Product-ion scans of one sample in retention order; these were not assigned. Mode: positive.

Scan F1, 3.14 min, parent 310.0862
97.057 <52>,
101.060 <48>,
105.070 <65>,
123.087 <52>,
175.109 <42>,
182.128 <52>,
209.101 <51>,
209.170 <40>,
211.080 <51>,
211.176 <40>,
218.075 <40>,
219.083 <47>,
237.032 <41>,
237.088 <46>,
239.152 <56>,
243.081 <43>,
257.093 <41>,
264.110 <41>,
276.103 <58>,
291.101 <100>,
293.148 <44>,
310.084 <47>

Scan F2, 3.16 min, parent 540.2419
86.097 <31>,
125.100 <27>,
137.055 <51>,
163.074 <67>,
177.090 <100>,
181.053 <35>,
189.088 <25>,
195.103 <31>,
211.086 <22>,
218.986 <30>,
221.118 <26>,
231.023 <23>,
235.132 <25>,
247.095 <25>,
253.081 <26>,
265.112 <24>,
313.148 <27>,
331.150 <44>,
395.484 <30>,
427.094 <34>,
444.192 <25>,
526.487 <23>

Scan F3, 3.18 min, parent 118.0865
113.966 <15>,
118.086 <100>

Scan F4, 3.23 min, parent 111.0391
83.086 <81>,
88.026 <100>,
99.010 <90>

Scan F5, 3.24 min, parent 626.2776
125.142 <40>,
133.065 <40>,
150.083 <34>,
181.054 <31>,
214.054 <36>,
298.149 <43>,
303.064 <35>,
307.154 <46>,
309.133 <37>,
309.171 <34>,
314.768 <34>,
315.156 <100>,
317.139 <30>,
324.098 <41>,
339.157 <31>,
379.166 <36>,
381.104 <31>,
389.117 <38>,
407.184 <31>,
448.156 <36>,
502.206 <34>,
503.762 <31>

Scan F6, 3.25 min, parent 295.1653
93.071 <22>,
105.068 <19>,
109.100 <15>,
115.074 <21>,
121.042 <41>,
122.046 <23>,
133.065 <16>,
159.106 <7>,
165.125 <20>,
175.033 <11>,
193.117 <14>,
195.103 <16>,
221.118 <16>,
225.049 <20>,
247.171 <22>,
250.936 <15>,
251.947 <15>,
277.157 <30>,
277.195 <15>,
278.145 <11>,
279.177 <13>,
295.169 <100>

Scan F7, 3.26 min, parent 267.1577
109.093 <75>,
162.099 <76>,
189.135 <50>,
193.808 <38>,
204.121 <60>,
209.124 <79>,
215.146 <71>,
221.083 <48>,
231.156 <63>,
232.139 <58>,
238.104 <100>,
248.871 <49>,
249.152 <94>,
249.263 <53>,
263.961 <49>

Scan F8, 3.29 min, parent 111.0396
79.021 <65>,
82.022 <50>,
87.003 <42>,
88.022 <47>,
96.010 <66>,
99.012 <100>,
106.906 <9>

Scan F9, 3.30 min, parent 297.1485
107.047 <100>,
108.051 <71>,
133.061 <51>,
133.085 <18>,
137.101 <55>,
171.138 <38>,
191.089 <38>,
195.083 <67>,
211.075 <47>,
217.195 <20>,
219.074 <45>,
237.115 <44>,
239.229 <45>,
250.064 <28>,
251.150 <37>,
260.045 <55>,
261.143 <39>,
279.135 <70>,
279.170 <43>,
289.139 <24>,
292.094 <13>,
295.184 <25>

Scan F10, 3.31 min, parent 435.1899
105.072 <14>,
107.049 <15>,
108.043 <11>,
133.067 <12>,
135.070 <15>,
139.016 <16>,
139.051 <65>,
140.054 <13>,
238.157 <11>,
260.135 <16>,
275.116 <16>,
301.143 <16>,
311.058 <11>,
319.135 <14>,
320.914 <14>,
338.363 <12>,
344.209 <16>,
347.100 <11>,
356.672 <13>,
401.667 <16>,
418.156 <14>,
435.193 <100>

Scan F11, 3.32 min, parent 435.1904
107.048 <47>,
133.063 <55>,
139.052 <55>,
167.069 <18>,
179.879 <15>,
181.053 <18>,
208.148 <15>,
213.104 <14>,
215.091 <14>,
217.110 <19>,
225.154 <19>,
265.083 <24>,
266.081 <24>,
281.110 <16>,
299.933 <17>,
306.169 <16>,
315.177 <22>,
321.070 <19>,
373.175 <18>,
415.227 <15>,
417.210 <13>,
435.194 <100>

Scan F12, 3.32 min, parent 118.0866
116.967 <16>,
117.969 <17>,
118.030 <5>,
118.086 <100>

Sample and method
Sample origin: Homo sapiens
Mass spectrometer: maXis
Method: C18 positive ESI, maXis Q-TOF
Treatment: common beauty products applied
Clinical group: healthy
Time: week 5.5
Material: skin swab, Arm
Project: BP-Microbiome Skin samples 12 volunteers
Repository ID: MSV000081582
